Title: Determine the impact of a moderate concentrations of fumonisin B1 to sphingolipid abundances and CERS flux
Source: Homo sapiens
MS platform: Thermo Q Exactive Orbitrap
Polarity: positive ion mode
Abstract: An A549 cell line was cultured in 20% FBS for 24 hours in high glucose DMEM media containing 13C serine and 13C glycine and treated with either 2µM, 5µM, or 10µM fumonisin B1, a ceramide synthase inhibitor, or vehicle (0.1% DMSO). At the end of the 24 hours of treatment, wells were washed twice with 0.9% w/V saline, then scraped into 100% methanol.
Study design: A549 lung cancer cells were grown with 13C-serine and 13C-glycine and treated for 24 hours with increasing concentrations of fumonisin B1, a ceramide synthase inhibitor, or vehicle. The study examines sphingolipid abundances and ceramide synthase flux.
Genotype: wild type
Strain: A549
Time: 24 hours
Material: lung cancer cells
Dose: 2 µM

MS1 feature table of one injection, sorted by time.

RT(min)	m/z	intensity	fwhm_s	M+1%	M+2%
14.63	1165.707	1.5e5	17	60	-
14.64	642.604	1.2e6	6	44	9
14.65	607.567	1.5e6	6	42	9
14.65	647.559	9.4e5	6	46	11
14.65	936.803	5.5e5	26	-	-
14.65	341.305	3.3e5	6	19	-
14.65	867.743	2.1e5	21	-	-
14.65	856.681	4.8e5	7	75	87
14.67	864.793	2.8e5	27	-	-
14.70	875.721	1.8e5	16	-	-
14.71	894.694	7.6e5	15	54	13
14.71	556.535	4.1e5	17	-	-
14.72	1421.948	1.5e6	8	82	37
14.72	1399.966	8.7e5	8	84	39
14.72	874.718	7.9e5	16	-	-
14.72	1443.930	5.1e5	8	81	-
14.72	1465.913	2.5e5	8	81	42
14.73	888.748	4.7e5	15	-	-
14.73	557.539	1.6e5	16	-	-
14.73	1378.978	1.5e5	9	-	-
14.74	870.828	6.0e5	16	23	-
14.74	634.652	4.3e5	6	49	-
14.74	1352.354	1.5e5	8	79	80
14.75	892.740	2.8e5	9	59	-
14.76	594.551	1.2e6	15	39	-
14.77	873.777	1.3e6	16	-	-
14.78	866.813	6.2e5	15	-	-
14.78	889.751	2.9e5	13	-	-
14.80	920.709	7.4e5	10	63	15
14.80	1006.872	1.6e5	15	-	-
14.80	1054.882	1.6e5	20	88	-
14.81	654.668	1.3e6	6	45	10
14.81	1024.834	4.7e5	21	-	-
14.81	652.662	3.6e5	6	-	-
14.81	980.773	2.3e5	14	54	-
14.81	907.759	1.5e5	32	-	-
14.82	676.649	3.9e5	6	48	-
14.82	673.575	3.1e5	9	47	-
14.83	653.665	3.2e5	6	-	-
14.85	668.620	5.2e5	7	45	-
14.85	882.687	2.8e5	6	55	-
14.85	946.727	2.8e5	8	59	-
14.85	880.681	2.5e5	5	46	-
14.85	696.688	1.8e5	7	57	-
14.86	633.582	3.3e5	9	47	-
14.86	1000.834	5.7e5	23	-	-
14.87	1404.993	5.4e5	10	82	46
14.88	921.313	3.0e5	5	68	34
14.88	1388.970	1.5e5	9	37	-
14.89	1001.838	4.2e5	21	36	-
14.89	1409.949	2.7e5	10	90	45
14.89	885.780	2.6e5	23	-	-
14.89	920.313	2.5e5	6	-	-
14.89	829.803	2.2e5	17	-	-
14.90	881.828	3.9e5	29	-	-
14.90	678.667	2.3e5	7	52	-
14.92	676.661	1.9e5	5	57	-
14.92	578.523	1.8e5	35	-	-
14.93	883.774	1.4e6	28	62	-
14.93	975.822	4.7e5	82	-	-
14.93	1025.838	4.2e5	18	41	-
14.93	1467.009	2.3e5	9	87	-
14.93	863.693	1.2e6	10	67	21
14.93	885.674	1.1e6	10	64	18
14.93	1665.462	4.5e5	6	122	104
14.93	1664.460	2.6e5	6	-	-
14.93	682.635	1.8e5	5	-	-
14.93	580.539	1.6e5	30	-	-
14.94	841.748	1.5e5	5	149	-
14.95	1469.946	3.7e5	8	89	65
14.95	953.836	2.6e5	36	-	-
14.95	901.648	1.5e5	10	-	-
14.96	1447.964	1.0e6	9	92	44
14.96	648.657	7.9e5	6	48	10
14.96	1425.982	5.0e5	8	91	49
14.96	1004.866	4.8e5	72	-	-
14.96	688.649	3.8e5	6	38	-
14.96	646.650	3.7e5	6	-	-
14.96	579.535	3.4e5	26	-	-
14.96	664.661	3.1e5	6	64	-
14.96	694.635	2.7e5	9	50	-
14.96	686.642	2.0e5	7	68	-
14.97	922.727	1.4e6	9	62	23
14.97	666.667	5.3e5	6	47	12
14.97	944.709	2.2e5	9	-	-
14.98	647.654	2.5e5	6	-	-
14.98	1491.928	1.7e5	8	105	-
14.98	659.598	1.5e5	8	42	-
14.99	552.507	2.8e5	16	-	-
14.99	699.590	1.7e5	8	-	-
14.99	845.702	1.6e5	17	-	-
15.00	814.670	1.5e5	10	43	-
15.01	688.603	1.1e6	11	-	-
15.01	830.730	5.2e5	16	30	-
15.01	693.559	4.5e5	12	55	15
15.01	661.590	2.1e5	17	-	-
15.01	1138.823	1.7e5	12	90	-
15.02	656.635	1.9e5	16	-	-
15.04	551.504	7.1e5	19	-	-
15.05	689.607	5.7e5	12	29	-
15.05	860.712	2.3e5	12	-	-
15.06	948.743	3.1e5	14	64	-
15.06	829.727	9.5e5	18	-	-
15.07	799.680	4.3e5	14	-	-
15.09	1419.931	2.5e5	8	84	-
15.09	889.669	1.5e5	10	55	-
15.10	1397.949	6.7e5	8	78	37
15.10	1375.966	4.0e5	9	70	40
15.10	523.473	2.9e5	17	33	-
15.10	906.758	2.8e5	41	-	-
15.10	1435.964	2.7e5	10	-	-
15.10	832.740	1.6e5	46	-	-
15.11	1392.994	1.2e6	9	84	45
15.11	800.683	2.4e5	15	33	-
15.13	1431.009	5.3e5	10	92	46
15.13	873.696	4.7e5	10	63	-
15.13	1436.967	2.4e5	9	-	-
15.17	905.758	2.6e5	115	-	-
15.21	1453.000	2.2e5	8	-	-
15.21	820.849	1.7e5	6	65	-
15.22	856.717	1.6e5	11	-	-
15.23	1469.024	8.6e5	9	95	45
15.23	886.727	4.9e5	13	-	-
15.23	750.625	1.7e5	20	-	-
15.24	900.802	1.9e6	115	62	21
15.24	1473.979	4.2e5	9	94	49
15.24	1467.927	4.2e5	11	-	-
15.24	1404.992	2.5e5	9	31	-
15.24	576.507	2.0e5	11	-	-
15.25	595.554	3.4e5	15	23	-
15.25	746.673	1.8e5	16	-	-
15.26	1425.970	1.2e6	12	35	10
15.26	1445.945	1.0e6	11	85	-
15.26	1251.350	4.3e5	24	-	-
15.27	1401.982	1.7e6	10	93	40
15.27	575.504	4.9e5	10	-	-
15.27	1468.931	4.2e5	10	49	-
15.27	914.764	3.9e5	17	64	-
15.27	887.731	2.7e5	14	-	-
15.27	962.818	2.6e5	26	66	-
15.27	1439.936	2.1e5	10	98	-
15.27	1461.918	1.6e5	9	85	39
15.27	1252.849	1.5e5	16	-	-
15.27	594.551	8.7e5	16	-	-
15.27	892.828	5.0e5	15	-	-
15.27	919.759	2.7e5	15	-	-
15.28	744.666	1.0e6	17	56	-
15.28	749.621	2.8e5	18	-	-
15.28	1252.350	2.1e5	18	36	-
15.29	898.789	1.8e6	17	60	-
15.29	608.567	3.2e5	16	-	-
15.29	740.713	1.7e5	8	58	-
15.31	1250.850	4.5e5	26	58	-
15.32	699.596	9.5e5	6	47	-
15.32	1288.859	2.3e5	24	-	-
15.32	721.578	1.7e5	6	-	-
15.33	912.743	2.1e5	14	70	-
15.34	1005.869	3.4e5	69	-	-
15.34	1286.861	4.5e5	26	100	-
15.36	1287.860	3.9e5	25	-	-
15.37	874.787	6.6e5	20	59	-
15.37	1250.351	5.0e5	26	-	-
15.40	1285.861	2.2e5	25	-	-
15.40	727.567	1.5e5	7	67	-
15.40	732.618	1.7e5	8	56	-
15.42	1457.024	2.2e5	12	115	-
15.42	953.833	2.2e5	20	-	-
15.47	810.792	2.2e5	23	-	-
15.48	660.666	5.0e5	7	-	-
15.48	1288.360	3.7e5	26	45	-
15.48	1453.993	1.6e5	10	-	-
15.49	694.650	4.6e5	20	-	-
15.49	661.669	3.5e5	6	-	-
15.49	1465.951	2.4e5	10	-	-
15.50	662.672	1.1e6	7	44	10
15.50	680.683	8.6e5	6	49	11
15.50	679.679	3.2e5	6	-	-
15.50	601.519	3.1e5	10	-	-
15.50	700.657	2.6e5	7	60	-
15.51	1427.998	1.6e6	10	91	42
15.51	1000.834	5.7e5	42	-	-
15.51	702.665	5.3e5	6	39	-
15.51	678.676	4.3e5	6	-	-
15.51	1493.943	4.2e5	10	100	49
15.51	1286.361	3.3e5	25	-	-
15.51	1411.963	1.7e5	9	72	-
15.51	576.507	1.6e5	11	-	-
15.51	946.778	1.5e5	23	-	-
15.52	1471.961	1.0e6	11	85	41
15.52	889.806	4.2e5	57	-	-
15.52	636.666	2.7e5	8	49	-
15.52	1495.038	2.3e5	10	-	-
15.52	1002.840	1.9e5	31	-	-
15.53	1407.008	2.8e5	10	89	-
15.53	1466.955	2.2e5	9	48	-
15.54	1001.837	3.8e5	40	-	-
15.54	695.654	2.3e5	20	-	-
15.54	1496.042	2.0e5	10	56	-
15.54	866.818	1.9e5	26	-	-
15.54	957.778	1.6e5	28	-	-
